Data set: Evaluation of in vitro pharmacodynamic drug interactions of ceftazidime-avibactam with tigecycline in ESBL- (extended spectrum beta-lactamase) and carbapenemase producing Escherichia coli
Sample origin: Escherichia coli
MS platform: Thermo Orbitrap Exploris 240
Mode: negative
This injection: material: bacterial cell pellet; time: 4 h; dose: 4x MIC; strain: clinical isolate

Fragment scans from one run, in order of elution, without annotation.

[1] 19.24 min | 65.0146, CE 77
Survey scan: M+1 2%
64.007=0.044
65.015=1.000

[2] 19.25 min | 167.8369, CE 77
62.012=0.040
102.122=0.043
132.868=1.000
167.837=0.188

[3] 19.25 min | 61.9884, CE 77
45.994=0.088
61.988=1.000

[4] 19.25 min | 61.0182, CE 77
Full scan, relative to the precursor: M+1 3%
60.993=0.022
61.018=1.000

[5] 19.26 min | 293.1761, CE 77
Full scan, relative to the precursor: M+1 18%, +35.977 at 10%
71.014=0.063
96.960=0.046
192.116=0.070
193.161=0.031
220.147=0.498
220.175=0.023
221.155=1.000
236.106=0.657
274.881=0.037
293.179=0.056

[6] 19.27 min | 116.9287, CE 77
90.010=0.055
99.926=0.312
116.929=1.000

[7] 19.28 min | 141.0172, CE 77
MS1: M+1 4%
47.923=0.022
59.014=1.000
113.071=0.023

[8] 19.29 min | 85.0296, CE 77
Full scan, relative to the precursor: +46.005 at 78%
64.341=0.365
85.030=1.000

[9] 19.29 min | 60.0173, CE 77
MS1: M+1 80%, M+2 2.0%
59.014=0.006
59.985=0.024
60.017=1.000

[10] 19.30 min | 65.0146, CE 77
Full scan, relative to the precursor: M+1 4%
64.007=0.033
65.015=1.000

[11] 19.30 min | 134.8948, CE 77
99.926=0.151
134.895=1.000

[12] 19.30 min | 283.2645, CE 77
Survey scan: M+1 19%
239.520=0.074
283.264=1.000

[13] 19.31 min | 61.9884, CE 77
45.994=0.067
61.988=1.000

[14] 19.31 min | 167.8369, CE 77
47.598=0.051
48.931=0.040
50.893=0.039
78.520=0.038
86.732=0.054
87.413=0.051
132.868=1.000
167.837=0.078

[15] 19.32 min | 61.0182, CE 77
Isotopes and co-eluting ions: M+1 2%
60.993=0.019
61.018=1.000

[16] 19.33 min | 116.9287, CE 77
90.010=0.052
99.926=0.390
116.929=1.000

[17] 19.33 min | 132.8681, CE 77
41.015=0.080
65.015=0.162
91.030=0.042
106.041=0.055
132.868=1.000

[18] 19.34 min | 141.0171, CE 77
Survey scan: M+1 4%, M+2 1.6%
59.014=1.000
99.057=0.029
137.933=0.024
141.021=0.028

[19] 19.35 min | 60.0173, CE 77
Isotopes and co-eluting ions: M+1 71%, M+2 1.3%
59.985=0.023
60.017=1.000

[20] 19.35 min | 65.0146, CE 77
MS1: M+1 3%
62.989=0.007
65.015=1.000

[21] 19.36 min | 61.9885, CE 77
45.994=0.067
61.988=1.000

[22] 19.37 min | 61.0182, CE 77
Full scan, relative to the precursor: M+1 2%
50.001=0.005
61.018=1.000

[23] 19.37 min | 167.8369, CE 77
46.385=0.055
51.138=0.060
58.707=0.055
91.405=0.056
97.508=0.061
132.868=1.000
134.777=0.059
150.569=0.069
156.043=0.059
167.837=0.136

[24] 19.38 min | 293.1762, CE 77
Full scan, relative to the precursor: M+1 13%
71.014=0.058
96.960=0.028
192.116=0.050
193.160=0.021
218.094=0.020
220.147=0.472
221.155=1.000
236.106=0.664
274.881=0.037
293.180=0.053

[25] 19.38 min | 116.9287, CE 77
90.010=0.039
99.926=0.347
116.929=1.000

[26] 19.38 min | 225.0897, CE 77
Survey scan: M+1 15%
54.094=0.756
132.686=0.742
154.619=1.000
166.862=0.677
225.089=0.880

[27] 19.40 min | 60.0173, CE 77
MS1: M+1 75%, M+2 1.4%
59.985=0.019
60.017=1.000

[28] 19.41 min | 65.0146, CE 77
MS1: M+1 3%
64.007=0.020
65.015=1.000

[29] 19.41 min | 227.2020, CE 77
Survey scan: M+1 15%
90.676=0.154
227.202=1.000

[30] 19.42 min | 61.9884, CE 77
45.994=0.055
61.988=1.000

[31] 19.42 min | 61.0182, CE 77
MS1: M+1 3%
60.993=0.012
61.018=1.000

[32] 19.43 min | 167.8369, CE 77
50.374=0.071
56.385=0.068
65.643=0.063
124.025=0.084
132.868=1.000
167.837=0.161

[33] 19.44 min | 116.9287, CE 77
48.090=0.011
63.755=0.012
90.010=0.020
99.926=0.323
116.929=1.000

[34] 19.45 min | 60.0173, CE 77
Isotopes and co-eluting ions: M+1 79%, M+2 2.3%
59.985=0.019
60.017=1.000

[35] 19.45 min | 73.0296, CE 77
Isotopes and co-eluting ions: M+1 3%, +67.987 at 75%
72.513=0.025
73.030=1.000

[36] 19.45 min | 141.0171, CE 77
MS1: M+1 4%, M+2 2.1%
40.103=0.024
45.510=0.025
59.014=1.000
113.070=0.034
118.272=0.026
137.980=0.026

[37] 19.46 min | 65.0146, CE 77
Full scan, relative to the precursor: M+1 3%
64.007=0.056
65.015=1.000

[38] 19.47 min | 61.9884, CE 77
45.994=0.055
61.988=1.000

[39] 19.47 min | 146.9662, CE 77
41.015=0.060
45.994=0.051
61.988=1.000
69.096=0.042
105.047=0.046
120.056=0.037

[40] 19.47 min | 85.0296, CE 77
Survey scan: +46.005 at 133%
85.030=1.000

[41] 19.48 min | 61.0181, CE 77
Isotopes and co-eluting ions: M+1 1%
60.993=0.018
61.018=1.000

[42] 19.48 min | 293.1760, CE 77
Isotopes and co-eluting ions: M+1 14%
71.014=0.053
96.961=0.032
192.116=0.066
193.161=0.026
218.095=0.024
220.147=0.483
221.155=1.000
236.106=0.630
274.881=0.053
293.178=0.057

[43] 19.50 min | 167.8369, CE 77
54.939=0.050
60.849=0.051
69.841=0.051
78.798=0.045
128.522=0.059
132.868=1.000
167.837=0.156

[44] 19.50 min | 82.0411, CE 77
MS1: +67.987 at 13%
41.015=1.000
82.041=0.808

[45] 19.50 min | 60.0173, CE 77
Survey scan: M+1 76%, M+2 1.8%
59.985=0.013
60.017=1.000

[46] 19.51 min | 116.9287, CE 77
63.686=0.013
67.532=0.012
99.926=0.371
116.929=1.000

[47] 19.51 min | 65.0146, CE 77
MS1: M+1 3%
64.007=0.025
65.015=1.000

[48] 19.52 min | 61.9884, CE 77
45.994=0.069
61.988=1.000

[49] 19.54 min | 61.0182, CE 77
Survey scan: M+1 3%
60.993=0.017
61.018=1.000

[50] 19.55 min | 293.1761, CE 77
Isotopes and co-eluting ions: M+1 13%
71.014=0.052
96.960=0.050
192.116=0.074
193.160=0.036
218.096=0.023
220.147=0.483
221.155=1.000
236.106=0.567
274.881=0.030
293.178=0.038

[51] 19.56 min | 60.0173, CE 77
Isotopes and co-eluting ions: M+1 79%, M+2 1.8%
59.985=0.027
60.017=1.000

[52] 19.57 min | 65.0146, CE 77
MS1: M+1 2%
64.007=0.029
65.015=1.000

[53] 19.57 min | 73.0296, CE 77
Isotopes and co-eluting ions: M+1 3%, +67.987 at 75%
65.437=0.033
73.030=1.000

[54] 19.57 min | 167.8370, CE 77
49.609=0.046
54.601=0.042
132.868=1.000
144.812=0.045
167.837=0.110

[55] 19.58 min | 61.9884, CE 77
45.994=0.073
61.988=1.000

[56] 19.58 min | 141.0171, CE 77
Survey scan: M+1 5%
59.014=1.000
65.018=0.029
113.071=0.029

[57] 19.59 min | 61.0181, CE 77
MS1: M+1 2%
45.047=0.006
58.039=0.005
61.018=1.000

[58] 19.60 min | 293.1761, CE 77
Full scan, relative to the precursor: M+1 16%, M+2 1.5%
71.014=0.048
96.961=0.055
148.053=0.024
192.116=0.082
193.160=0.027
220.147=0.528
221.155=1.000
236.106=0.625
274.882=0.055

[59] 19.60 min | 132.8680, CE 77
65.015=0.152
91.030=0.037
106.041=0.115
132.868=1.000

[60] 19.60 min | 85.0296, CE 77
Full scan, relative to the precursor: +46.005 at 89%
68.008=0.200
85.030=1.000
